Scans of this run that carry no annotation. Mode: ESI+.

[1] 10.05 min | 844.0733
87.0457	485
200.1266	134
203.1319	445
204.1347	106
229.1458	136
234.1760	101
258.1620	116
261.1761	122
319.2143	94
341.1985	176
417.2462	214
533.3361	148
591.3835	114
649.4298	124
707.4655	116
747.4940	104
765.5114	106
844.0714	999

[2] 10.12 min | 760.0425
59.0514	362
99.0819	518
115.0763	596
117.0946	999
157.1238	820
158.1268	628
159.1358	518
175.1334	490
184.0749	903
215.1680	495
216.1690	495
233.1744	445
273.2116	449
291.2416	358
331.2582	513
365.1067	412
371.2422	371
740.0120	399

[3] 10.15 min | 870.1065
87.0451	625
88.0476	163
117.0912	591
145.0860	385
157.1266	228
175.1357	422
200.1225	261
203.1289	999
204.1332	212
229.1440	170
233.1761	179
234.1792	165
255.1623	144
261.1749	444
291.2150	144
319.2136	336
417.2489	196
850.0663	149

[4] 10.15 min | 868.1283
87.0446	930
99.0802	210
117.0911	545
145.0882	378
175.1341	882
200.1197	374
203.1306	999
204.1306	196
229.1442	335
233.1735	570
258.1620	291
261.1715	646
308.2412	192
349.2589	191
377.2565	226
475.2881	194
493.3397	256
591.3782	228

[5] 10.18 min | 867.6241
87.0438	998
99.0804	148
115.0736	188
117.0917	199
145.0878	181
157.1201	205
175.1332	279
200.1217	382
203.1279	999
204.1323	248
205.1336	128
233.1758	311
261.1707	475
291.2164	134
457.2742	152
475.2934	144
515.3176	147
533.3383	176

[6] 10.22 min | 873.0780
87.0439	236
99.0848	138
117.0950	89
175.1388	91
203.1295	276
229.1510	104
235.1834	96
255.1557	96
258.1800	94
261.1691	118
319.2121	161
359.2039	158
375.2465	87
533.3319	101
579.0949	99
591.3814	113
786.0153	90
873.0760	999

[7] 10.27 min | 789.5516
87.0458	155
99.0803	127
115.0752	430
117.0882	195
157.1221	999
159.0605	123
173.1360	129
175.1322	187
177.1454	127
203.1286	262
206.1370	146
215.1691	240
235.1576	148
273.2072	264
331.2480	168
349.2617	127
487.3245	200
514.2735	166

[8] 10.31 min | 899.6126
87.0428	593
117.0890	332
145.0837	174
157.1201	233
175.1315	292
200.1174	385
203.1271	999
233.1700	442
234.1731	248
258.1602	189
261.1610	228
262.1670	197
319.2074	318
360.2037	178
475.2749	166
534.3130	195
559.4213	168
591.3630	213

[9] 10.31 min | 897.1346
87.0428	939
88.0463	231
99.0804	162
117.0902	609
145.0841	370
157.1173	231
175.1321	542
200.1186	319
203.1254	999
204.1294	198
229.1393	170
233.1719	224
255.1545	166
258.1547	203
261.1659	400
319.2057	278
559.4179	174
881.5804	244

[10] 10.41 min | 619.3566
95.0811	229
107.0511	229
184.0645	214
245.9328	236
292.9551	221
311.9470	221
338.2180	229
365.1093	229
375.8160	233
458.9645	252
477.9895	320
494.2850	217
539.9919	713
540.9904	511
557.9975	378
563.3557	229
573.3513	267
619.3533	999

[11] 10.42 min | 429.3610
95.0844	79
123.1192	90
131.0815	122
137.0898	187
149.0891	130
157.0935	78
163.1075	166
164.0801	140
165.0870	999
166.0893	152
173.0903	119
176.0786	132
177.0868	408
177.1313	77
191.1023	203
205.1190	225
219.1342	134
427.2906	504

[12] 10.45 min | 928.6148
87.0415	690
99.0774	276
117.0865	405
145.0791	284
158.1223	345
175.1279	325
200.1133	314
203.1215	999
233.1631	199
255.1493	231
258.1504	284
261.1606	224
284.6944	188
291.1983	305
341.1779	249
359.1943	204
417.2288	215
650.3746	278

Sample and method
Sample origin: Homo sapiens
MS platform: maXis
Material: breast milk
Extract: 50% ethanol
Method: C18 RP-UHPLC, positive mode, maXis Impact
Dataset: Breast Milk metabolomics - Solvent Screen - take 2
Keywords: human samples, breast milk
